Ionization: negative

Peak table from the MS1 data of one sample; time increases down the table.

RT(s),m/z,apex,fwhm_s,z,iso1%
536,118.994,7.3e0,4,-,-
537,486.091,1.8e1,4,-,-
537,468.087,8.1e0,3,-,-
537,112.983,7.1e0,8,-,-
537,126.940,3.0e0,4,-,-
537,556.009,4.4e1,8,-,-
537,647.010,3.9e1,6,-,-
537,824.242,3.0e1,4,1,80
537,871.259,1.8e1,6,-,-
537,656.986,1.1e1,6,-,-
538,528.087,4.1e1,5,-,-
538,676.021,3.9e1,3,-,-
538,678.012,2.4e1,3,-,-
538,649.039,8.1e0,5,-,-
538,987.230,4.1e0,4,-,-
538,526.091,1.8e1,4,-,-
539,174.876,1.6e1,7,-,-
539,183.011,1.3e1,9,-,-
539,800.934,6.1e0,4,-,-
539,102.948,3.2e1,45,-,-
539,679.002,1.0e1,5,-,-
540,162.981,1.5e1,4,-,-
540,101.939,1.1e1,5,-,-
540,134.990,7.8e0,4,-,-
541,127.872,1.7e1,4,-,-
541,125.928,1.6e1,12,-,-
541,118.933,1.2e1,4,-,-
541,161.862,1.1e1,7,-,-
541,154.946,5.1e0,3,-,-
542,112.987,1.1e1,7,-,-
542,122.893,7.1e0,7,-,-
543,676.017,1.4e1,6,-,-
543,103.919,1.2e1,4,-,-
543,146.929,1.0e1,5,-,-
543,165.911,4.1e0,7,-,-
544,293.176,3.9e1,3,-,-
544,134.894,2.3e1,12,-,-
544,134.983,6.6e0,3,-,-
545,221.153,3.8e1,9,-,-
545,220.150,9.1e0,6,-,-
545,824.258,7.1e0,4,-,-
545,112.982,5.1e0,3,-,-
545,118.984,5.1e0,4,-,-
545,142.945,3.0e0,5,-,-
545,510.026,2.5e1,8,-,-
545,117.929,2.3e1,3,-,-
545,127.869,1.4e1,3,-,-
545,178.868,5.1e0,4,-,-
547,178.981,1.3e1,3,-,-
547,159.864,6.0e0,4,-,-
547,144.923,2.4e1,28,-,-
548,512.025,1.4e1,3,-,-
548,118.998,4.1e0,4,-,-
548,101.952,3.7e0,5,-,-
548,293.178,3.9e1,8,-,-
548,216.858,8.1e0,5,-,-
549,100.932,3.2e1,16,-,-
549,173.870,1.8e1,13,-,-
549,629.050,4.4e0,6,-,-
549,117.925,2.7e1,6,-,-
549,160.840,9.1e0,5,-,-
549,118.925,7.5e0,4,-,-
549,118.992,7.1e0,5,-,-
550,171.880,5.1e0,4,-,-
551,146.937,2.0e1,5,-,-
551,206.972,1.2e1,4,-,-
551,178.859,4.1e0,4,-,-
551,187.850,1.1e1,14,-,-
552,339.199,6.1e0,5,-,-
552,263.862,4.1e0,5,-,-
552,175.877,3.0e0,4,-,-
552,134.891,1.5e1,5,-,-
552,630.012,9.1e0,4,-,-
552,378.764,4.7e0,5,-,-
553,100.934,2.7e1,4,-,-
553,114.936,1.6e1,8,-,-
553,207.838,5.1e0,5,-,-
553,145.930,1.4e1,4,-,-
553,162.980,1.1e1,11,-,-
554,502.079,1.2e1,3,-,-
554,824.238,6.1e0,7,-,-
555,134.895,2.3e1,3,-,-
555,118.997,6.2e0,9,-,-
555,170.836,1.3e1,4,-,-
556,438.099,7.1e0,5,-,-
557,134.986,1.0e1,5,-,-
557,393.203,6.1e0,4,-,-
557,145.927,1.6e1,3,-,-
558,647.013,2.7e1,8,-,-
558,160.838,7.1e0,5,-,-
558,228.806,3.0e0,5,-,-
559,117.929,3.2e1,13,-,-
560,100.933,2.9e1,3,-,-
560,103.918,1.7e1,5,-,-
561,127.869,1.9e1,12,-,-
561,649.030,3.0e0,5,-,-
561,173.934,3.0e0,3,-,-
561,647.001,2.7e1,6,-,-
561,173.876,1.8e1,5,-,-
561,206.974,1.6e1,4,-,-
